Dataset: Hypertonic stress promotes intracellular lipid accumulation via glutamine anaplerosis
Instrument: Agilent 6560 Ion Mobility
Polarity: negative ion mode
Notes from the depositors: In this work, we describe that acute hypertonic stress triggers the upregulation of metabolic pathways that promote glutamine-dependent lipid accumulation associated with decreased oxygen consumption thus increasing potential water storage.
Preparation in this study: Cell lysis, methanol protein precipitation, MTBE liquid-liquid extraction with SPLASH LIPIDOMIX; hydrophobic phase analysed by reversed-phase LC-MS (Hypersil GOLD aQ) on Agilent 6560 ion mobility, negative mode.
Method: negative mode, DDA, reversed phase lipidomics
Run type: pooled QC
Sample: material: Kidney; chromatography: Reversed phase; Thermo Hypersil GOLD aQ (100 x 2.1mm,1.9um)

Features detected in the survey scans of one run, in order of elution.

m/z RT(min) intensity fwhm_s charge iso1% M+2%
251.0785 1.12 3.4e4 8 1 13 -
266.0891 1.12 3.4e4 9 - - -
243.0626 1.12 2.9e4 9 - - -
282.0843 1.12 2.8e4 8 1 13 -
241.0831 1.13 9.8e4 8 1 20 -
267.0768 1.13 3.7e4 8 1 12 -
135.0309 1.13 1.7e4 7 - - -
150.0421 1.13 1.4e4 9 - - -
180.0663 1.15 1.4e4 8 1 15 -
164.0713 1.18 2.8e4 7 1 17 -
203.0831 1.20 1.5e4 8 1 14 -
187.0419 1.24 1.1e4 7 - - -
228.1603 1.26 1.1e4 6 - - -
235.1703 1.28 2.0e4 7 1 21 -
297.1705 1.28 1.2e4 7 1 19 -
242.1762 1.29 7.0e4 8 1 14 -
353.2334 1.31 1.8e4 11 1 23 -
374.2450 1.41 1.2e4 10 1 26 -
333.2069 1.43 1.6e4 8 1 22 -
221.1546 1.48 2.4e4 10 1 20 -
329.0468 1.48 1.8e4 8 1 17 -
309.1705 1.48 1.5e4 9 1 23 -
293.1759 1.49 1.0e5 9 1 20 4
236.1053 1.49 5.2e4 9 1 16 -
248.9725 1.54 1.8e4 45 - - -
112.9852 1.58 2.1e4 41 - - -
195.1388 1.58 1.1e4 11 - - -
297.1530 3.42 1.2e4 26 - - -
522.3284 3.71 1.5e4 13 - - -
319.2278 3.75 2.1e4 22 1 25 -
311.1689 3.77 6.1e4 21 1 22 7
498.2631 3.77 2.3e4 17 1 30 -
772.5039 3.78 2.2e4 17 1 48 18
780.5629 3.89 1.5e4 15 1 52 -
921.6634 3.94 1.2e5 14 1 56 17
112.9854 3.94 5.8e4 34 1 3 -
967.6681 3.94 2.7e4 12 1 56 21
460.3286 3.96 5.7e5 17 1 26 6
496.3047 3.96 2.6e4 22 - - -
619.2888 3.96 1.2e4 21 - - -
506.3372 3.97 6.3e6 26 1 54 10
523.3241 3.97 4.9e4 19 - - -
574.3206 3.99 1.8e4 27 1 33 -
512.2996 4.01 2.2e4 21 1 35 -
524.3253 4.02 1.7e4 14 - - -
786.5195 4.04 1.9e4 17 1 51 -
999.6493 4.07 2.6e4 16 1 55 20
985.6123 4.12 1.6e4 13 1 57 23
474.2629 4.14 1.5e4 18 - - -
612.3305 4.16 2.2e4 16 1 47 -
325.1845 4.17 8.0e4 19 1 22 7
538.3155 4.20 1.5e5 19 1 31 7
293.1791 4.20 1.2e4 18 - - -
588.3307 4.22 5.4e4 19 1 34 -
478.2939 4.22 2.6e4 16 1 30 6
524.2787 4.25 2.0e5 17 1 30 -
135.0310 4.27 1.3e4 21 - - -
450.2627 4.29 6.5e4 24 1 25 -
961.6125 4.29 1.4e4 28 1 63 -
614.3460 4.30 1.8e4 24 - - -
498.3199 4.42 1.1e4 13 1 30 -
500.2787 4.43 3.9e5 20 1 27 -
564.3307 4.45 3.8e4 24 - - -
565.3338 4.50 1.2e4 28 - - -
526.2957 4.58 9.0e4 22 1 30 -
621.3045 4.58 3.0e4 19 1 30 -
476.2784 4.60 2.6e4 28 1 27 -
524.3344 4.63 1.3e4 16 1 32 -
339.2000 4.70 5.7e4 20 1 24 8
483.2727 4.73 1.1e4 20 1 27 -
597.3045 4.75 2.7e4 19 1 38 9
590.3462 4.81 3.1e4 28 1 31 -
522.2837 4.85 2.4e4 23 1 29 -
509.2883 4.88 3.3e4 22 1 28 -
534.3647 4.95 5.2e4 12 1 31 8
616.3616 4.95 1.2e4 25 - - -
1061.6775 4.98 1.9e4 14 1 66 -
502.2939 5.00 6.8e4 27 1 36 -
540.3311 5.01 7.6e5 13 1 28 5
480.3095 5.01 1.0e5 14 1 27 6
1035.6622 5.01 2.6e4 10 1 57 20
1068.7214 5.06 2.1e4 11 1 72 24
473.2824 5.10 4.3e4 16 1 32 7
489.2773 5.13 2.0e4 18 1 32 12
452.2786 5.15 1.1e5 13 1 28 4
513.3692 5.17 9.1e4 14 1 27 7
572.3840 5.17 5.8e4 15 - - -
573.3907 5.18 1.0e6 14 1 27 6
1101.7811 5.18 3.7e4 10 1 54 20
1094.7372 5.20 4.7e4 11 1 62 20
566.3467 5.21 6.5e5 16 1 29 6
1087.6930 5.21 1.6e4 12 1 58 19
1007.6883 5.21 1.2e4 17 1 33 11
528.3095 5.26 6.4e4 23 1 32 -
1006.6850 5.26 2.0e4 18 - - -
999.6411 5.26 1.2e4 19 1 58 19
485.3383 5.33 2.9e5 11 1 26 5
484.3315 5.33 1.7e4 11 - - -
964.6395 5.36 1.2e4 8 1 54 18
478.2945 5.38 4.3e5 14 1 25 -
578.3541 5.40 1.7e4 15 1 35 -
301.2173 5.41 2.2e4 13 1 24 -
524.3359 5.48 7.2e4 13 1 31 -
592.3617 5.49 2.6e4 23 1 37 15
464.3143 5.49 1.3e4 12 1 30 -
1007.7034 5.56 2.1e4 10 1 59 22
526.3518 5.58 6.9e5 13 1 27 5
466.3303 5.58 7.7e4 13 1 30 6
409.2725 5.64 1.9e4 15 1 24 -
436.2838 5.67 2.2e5 12 1 22 -
550.3509 5.67 1.9e4 14 1 32 -
443.3012 5.67 1.5e4 16 1 35 8
599.3204 5.69 1.2e5 13 1 32 7
438.2992 5.75 2.0e5 12 1 23 4
552.3675 5.77 2.5e5 12 1 31 6
492.3456 5.77 2.7e4 12 1 34 -
504.3095 5.82 3.6e4 26 1 29 -
462.2991 5.85 6.6e4 12 1 28 -
489.2774 5.85 4.5e4 11 1 30 8
524.2998 5.85 2.8e4 17 1 29 -
277.2173 5.85 2.1e4 13 1 20 -
464.3149 5.92 1.1e5 12 1 27 -
327.2334 5.93 1.8e5 11 1 23 4
283.2433 5.93 3.7e4 11 1 24 4
253.2173 6.10 3.2e4 20 1 21 -
523.3490 6.12 1.5e4 12 1 32 13
530.3255 6.17 4.1e4 24 1 32 9
303.2333 6.25 3.7e5 11 1 22 3
826.5963 6.25 1.9e4 9 1 49 16
568.3625 6.27 6.0e5 12 1 29 6
508.3410 6.27 5.5e4 12 1 29 7
1091.7249 6.27 1.4e4 9 1 60 20
1003.6724 6.30 1.1e4 13 1 62 24
329.2486 6.42 6.2e4 11 1 27 4
480.3100 6.44 6.8e5 11 1 24 4
594.3777 6.44 6.9e4 14 1 35 8
961.6257 6.44 2.4e4 8 1 53 17
506.3262 6.60 4.9e4 30 1 31 -
463.2887 6.60 1.4e4 12 1 34 12
620.3933 6.78 1.1e4 14 1 28 -
552.3672 6.82 1.4e4 13 1 34 -
279.2330 6.83 4.6e4 31 1 22 3
329.2487 6.83 2.0e4 13 1 30 -
554.3833 6.95 1.8e5 12 1 33 7
532.3410 6.95 2.6e4 27 1 32 -
494.3613 6.95 1.6e4 11 1 32 -
464.3149 7.04 5.6e4 12 1 28 -
466.3304 7.12 9.0e4 12 1 27 6
305.2489 7.25 1.3e5 12 1 25 3
639.5746 7.25 1.5e4 10 1 48 -
331.2643 7.30 4.7e4 9 1 25 -
255.2331 7.34 7.3e4 11 1 19 -
185.0277 7.49 1.2e4 24 - - -
325.1847 7.50 2.4e4 20 - - -
473.2823 7.52 2.7e4 24 - - -
281.2490 7.54 3.0e5 11 1 20 2
311.1688 7.54 2.1e4 21 1 20 20
655.4217 7.54 1.6e4 9 1 45 18
465.3049 7.61 1.5e5 15 1 33 9
596.3930 7.69 1.8e4 12 1 38 10
307.2643 7.84 5.1e4 23 1 21 -
622.4086 7.86 1.6e4 16 1 43 -
269.2486 8.08 8.7e4 11 1 20 -
534.3565 8.09 4.7e4 12 1 34 8
333.2799 8.36 1.6e4 9 1 25 -
492.3458 8.39 1.8e4 11 1 34 -
112.9854 8.71 2.9e4 38 - - -
283.2646 8.84 1.1e5 11 1 21 3
473.2821 8.86 1.5e4 23 1 39 16
309.2799 8.98 4.8e4 10 1 19 -
112.9853 9.03 3.5e4 35 - - -
650.4401 9.26 1.3e4 12 1 40 -
473.2821 9.55 2.2e4 14 1 33 -
248.9727 9.57 3.7e4 247 - - -
865.5022 9.57 1.9e4 8 1 57 22
325.1844 9.57 1.6e4 7 1 22 -
311.1687 9.57 1.5e4 9 1 26 18
185.0276 9.57 1.2e4 7 - - -
297.2802 9.59 2.6e5 9 1 20 3
655.4214 9.59 4.0e4 8 1 46 13
791.4867 9.60 1.2e4 20 1 56 26
239.0594 9.76 1.5e4 12 1 24 17
836.5648 9.83 1.3e4 19 1 45 14
112.9853 9.98 3.9e4 52 - - -
717.4716 10.18 1.5e4 20 1 42 13
337.3111 10.42 1.3e4 13 1 30 -
776.4989 10.48 3.2e4 10 1 47 18
905.5177 10.50 1.2e4 9 1 56 23
720.4806 10.51 1.2e4 10 1 36 -
855.5022 10.56 1.4e4 22 1 54 -
691.4548 10.60 1.5e4 9 1 42 13
652.4555 10.61 1.8e4 10 1 37 -
793.5019 10.66 2.0e4 20 1 47 -
717.4714 10.71 1.4e5 9 1 43 -
767.4866 10.71 2.4e4 10 1 53 -
819.5186 10.79 9.9e4 15 - - -
820.5220 10.84 5.2e4 16 - - -
480.4434 10.86 1.3e4 10 1 43 -
526.4486 10.87 8.6e4 9 1 36 7
239.0597 10.89 1.9e4 9 1 27 18
822.5299 10.90 3.9e4 10 1 46 16
743.4874 10.93 8.8e4 8 1 46 -
537.4883 11.11 1.1e4 7 1 36 -
473.2819 11.12 1.6e4 26 1 37 -
848.5453 11.14 6.3e4 17 1 54 -
1238.7708 11.14 2.0e4 5 1 85 39
635.5615 11.14 1.2e4 14 1 50 41
1175.7761 11.15 1.2e5 6 1 85 34
819.5168 11.15 3.4e4 10 1 56 -
757.5039 11.15 1.5e4 11 - - -
719.4877 11.16 2.1e5 8 1 41 12
845.5334 11.16 6.1e4 10 1 55 -
760.4946 11.16 5.3e4 10 1 48 -
738.5080 11.16 2.6e4 6 1 55 -
762.5053 11.16 2.2e4 8 1 38 -
739.4675 11.16 2.1e4 7 - - -
113.0607 11.16 1.4e4 13 - - -
881.5183 11.17 9.6e4 7 1 57 20
705.4706 11.17 1.3e4 6 1 45 -
325.1845 11.17 1.1e4 11 - - -
745.5033 11.18 2.5e6 9 1 42 10
769.5030 11.18 2.3e5 8 1 47 -
821.5340 11.18 2.1e5 10 1 49 15
173.0453 11.18 1.2e4 14 - - -
506.3501 11.18 1.2e4 10 - - -
717.4702 11.18 1.2e4 10 - - -
722.4977 11.20 8.6e4 9 1 43 13
531.3504 11.20 5.6e4 9 1 33 10
783.5220 11.20 3.0e4 9 1 55 -
718.4792 11.20 1.5e4 8 - - -
795.5186 11.21 2.7e5 9 1 49 -
847.5467 11.21 2.7e4 9 - - -
710.4762 11.21 2.7e4 6 1 44 -
797.5320 11.22 1.3e5 9 - - -
782.5324 11.22 2.3e4 8 - - -
764.5231 11.22 1.8e4 8 1 54 -
760.5456 11.22 1.7e4 4 1 48 -
831.5030 11.22 1.3e5 6 1 48 -
833.5203 11.22 2.2e4 7 1 42 21
785.5363 11.22 1.7e4 8 1 60 -
530.3534 11.22 1.3e4 9 - - -
771.5183 11.24 7.8e5 7 1 45 12
907.5342 11.24 9.8e4 7 1 59 19
731.4866 11.24 6.8e4 6 1 48 14
505.3510 11.24 2.6e4 11 - - -
765.4857 11.24 2.0e4 6 1 46 23
766.5349 11.24 1.3e4 10 - - -
798.5321 11.25 1.4e5 9 1 42 12
719.5330 11.25 1.0e5 8 1 40 11
874.5605 11.25 1.8e4 10 1 56 23
165.0192 11.29 4.3e4 6 1 11 -
1354.7833 11.33 2.6e4 9 1 68 30
745.5494 11.38 3.2e5 10 1 44 12
748.5140 11.45 4.1e5 19 1 40 11
736.4924 11.47 7.5e4 9 1 45 14
778.5142 11.47 6.0e4 8 1 47 19
540.4634 11.49 1.1e4 9 1 43 -
857.5191 11.49 2.3e5 9 1 51 14
807.5027 11.49 4.8e4 17 1 44 12
742.5471 11.49 2.0e4 8 1 46 17
824.5449 11.51 1.0e5 23 1 48 -
718.4812 11.52 1.8e4 8 - - -
774.5296 11.56 6.1e5 21 1 44 12
549.5251 11.56 2.6e4 29 1 39 -
883.5346 11.60 4.4e5 10 1 52 16
833.5187 11.60 1.2e5 20 1 47 15
744.4973 11.61 1.5e4 10 - - -
808.5464 11.61 1.5e4 10 1 55 20
797.5338 11.64 6.0e4 22 - - -
686.4765 11.64 5.0e4 19 1 42 -
365.3424 11.66 1.7e4 8 1 30 -
719.4882 11.67 6.5e4 9 1 49 -
760.4958 11.71 4.2e4 8 1 50 -
1475.0325 11.71 1.4e4 9 1 95 44
754.5025 11.73 1.9e4 9 1 40 18
745.5033 11.74 9.4e5 10 1 43 -
762.5101 11.74 4.2e4 10 1 45 -
795.5181 11.74 1.4e4 11 1 59 -
813.4903 11.76 1.3e4 9 1 41 -
1492.0131 11.76 1.3e4 8 1 97 45
737.5131 11.76 1.1e4 8 - - -
782.5066 11.77 1.2e4 17 1 55 -
845.5193 11.77 1.1e4 9 1 45 -
786.5131 11.79 1.8e4 10 1 51 -
780.5196 11.80 1.2e4 13 1 48 -
847.5484 11.82 1.2e4 17 - - -
823.5490 11.83 1.9e4 20 - - -
165.0406 11.85 2.4e4 7 1 15 -
313.0784 11.86 3.3e4 7 1 26 17
239.0594 11.86 2.3e4 7 1 25 13
733.5504 11.88 1.1e5 8 1 46 11
871.5350 11.88 1.9e4 14 1 55 -
694.4821 11.90 4.7e4 7 1 41 -
732.4844 11.90 3.8e4 24 1 47 -
579.5350 11.90 1.2e4 25 1 49 -
771.5190 11.91 3.7e5 8 1 46 -
758.5006 11.94 3.0e4 29 - - -
828.5630 11.98 5.4e5 9 1 44 11
850.5609 11.98 4.1e5 8 1 52 16
708.5181 11.98 2.3e4 10 1 49 16
784.5475 11.98 2.2e4 10 1 72 25
747.5183 12.01 1.9e5 18 - - -
1063.6890 12.01 1.1e4 8 1 67 27
1109.6944 12.03 2.4e4 8 1 60 21
876.5762 12.04 1.8e5 9 1 55 18
834.5235 12.04 4.8e4 9 - - -
736.4927 12.05 7.6e4 8 1 46 -
843.5390 12.05 6.2e4 8 1 53 14
554.4790 12.05 4.4e4 8 1 44 7
773.5340 12.06 6.7e5 18 - - -
762.5137 12.06 2.0e5 8 1 46 -
808.5413 12.08 3.1e4 14 1 52 -
800.5461 12.11 2.1e5 40 1 46 -
869.5548 12.11 1.6e5 9 1 53 18
847.5355 12.11 1.1e4 14 1 55 -
788.5315 12.12 1.3e5 11 1 49 15
580.4948 12.12 9.2e4 8 1 38 10
909.5491 12.14 4.1e4 9 1 56 -
1515.0851 12.14 4.0e4 8 1 82 46
740.5469 12.15 2.3e6 8 1 40 10
1482.0979 12.15 9.7e4 5 1 82 41
1496.0866 12.15 1.2e4 8 1 84 42
1481.0893 12.15 1.1e4 6 - - -
720.4975 12.16 2.6e5 8 1 45 13
739.5394 12.16 1.2e5 8 - - -
767.4998 12.16 1.5e4 7 1 52 19
1462.0485 12.17 1.5e4 7 1 96 51
712.4919 12.19 3.1e4 9 1 48 -
746.5126 12.21 1.0e5 8 - - -
661.5194 12.21 2.3e4 7 1 51 -
1601.0857 12.21 1.1e4 11 1 96 -
734.5339 12.22 5.9e4 17 1 44 13
759.5171 12.22 4.5e4 9 - - -
793.5165 12.22 1.7e4 8 1 47 20
473.3998 12.22 1.4e4 6 1 38 -
814.5594 12.24 1.4e4 13 - - -
859.5345 12.25 5.9e5 7 1 48 14
810.5649 12.25 8.4e4 6 1 50 14
753.5411 12.25 7.1e4 12 1 44 11
760.5469 12.25 6.0e4 9 1 45 -
836.5804 12.26 4.2e4 8 1 51 -
1641.0943 12.27 1.1e4 6 1 88 -
818.5196 12.28 1.1e4 7 - - -
826.5610 12.29 8.2e5 7 1 49 14
1532.0913 12.29 2.5e4 5 1 90 -
819.5368 12.29 1.6e4 16 1 44 19
723.5134 12.29 1.2e4 15 1 34 -
750.5298 12.31 8.9e5 6 1 42 11
852.5770 12.31 3.1e5 8 1 49 15
1456.0603 12.31 1.4e4 5 1 82 48
799.5502 12.32 1.7e5 19 - - -
878.5913 12.32 3.5e4 9 1 54 22
1591.0795 12.32 1.4e4 6 1 88 -
1482.0806 12.33 4.6e4 5 1 94 48
1558.1056 12.33 4.2e4 5 1 99 -
844.5345 12.33 1.7e4 8 - - -
776.5462 12.34 2.2e6 8 1 43 11
1584.1209 12.34 2.1e4 5 1 101 52
112.9854 12.34 1.2e4 10 - - -
1508.0928 12.35 7.7e4 6 1 89 41
663.5357 12.35 1.2e4 8 1 49 -
1529.1259 12.35 1.1e4 6 1 92 -
1453.1083 12.36 1.6e4 7 1 86 48
738.5094 12.40 1.8e5 8 1 47 -
1479.1123 12.40 9.0e4 9 1 92 46
815.5551 12.40 1.4e4 11 1 46 -
1470.0564 12.40 1.1e4 8 1 95 -
747.5669 12.41 1.7e6 9 1 44 10
1450.1314 12.41 5.8e4 6 1 90 43
834.5631 12.41 3.7e4 10 - - -
687.5449 12.41 2.9e4 9 - - -
825.5663 12.41 2.5e4 16 - - -
1441.0744 12.41 1.2e4 6 1 108 49
911.5655 12.43 6.8e4 8 1 53 17
1505.1241 12.43 5.4e4 7 1 84 -
809.5183 12.43 1.6e4 8 1 61 -
1588.1164 12.44 4.3e4 6 1 94 48
1467.0890 12.44 1.3e4 7 1 89 42
1485.2010 12.45 2.3e4 7 1 83 40
1497.0654 12.45 1.2e4 19 - - -
885.5508 12.46 2.4e6 7 1 50 14
782.6387 12.46 4.0e5 8 1 46 12
1623.1863 12.46 1.2e4 7 1 96 54
764.5245 12.47 2.1e5 11 1 47 -
1643.1098 12.47 2.8e4 7 1 98 58
1540.1954 12.47 1.5e4 8 1 89 57
835.5354 12.49 3.6e5 9 1 45 14
781.6315 12.49 1.8e4 9 - - -
1617.0947 12.50 2.7e4 11 1 95 -
1449.0783 12.50 1.9e4 7 - - -
860.5745 12.50 1.5e4 9 - - -
1633.0681 12.50 1.3e4 5 1 98 61
787.5520 12.51 1.6e4 17 - - -
1514.1822 12.51 1.6e4 12 1 96 47
1484.1504 12.51 1.2e4 5 - - -
744.5628 12.52 6.5e4 8 1 47 -
746.5135 12.53 9.1e5 7 - - -
1478.0584 12.54 4.5e4 6 1 111 -
716.5177 12.54 3.6e4 18 1 31 -
1446.0533 12.54 1.6e4 14 1 98 51
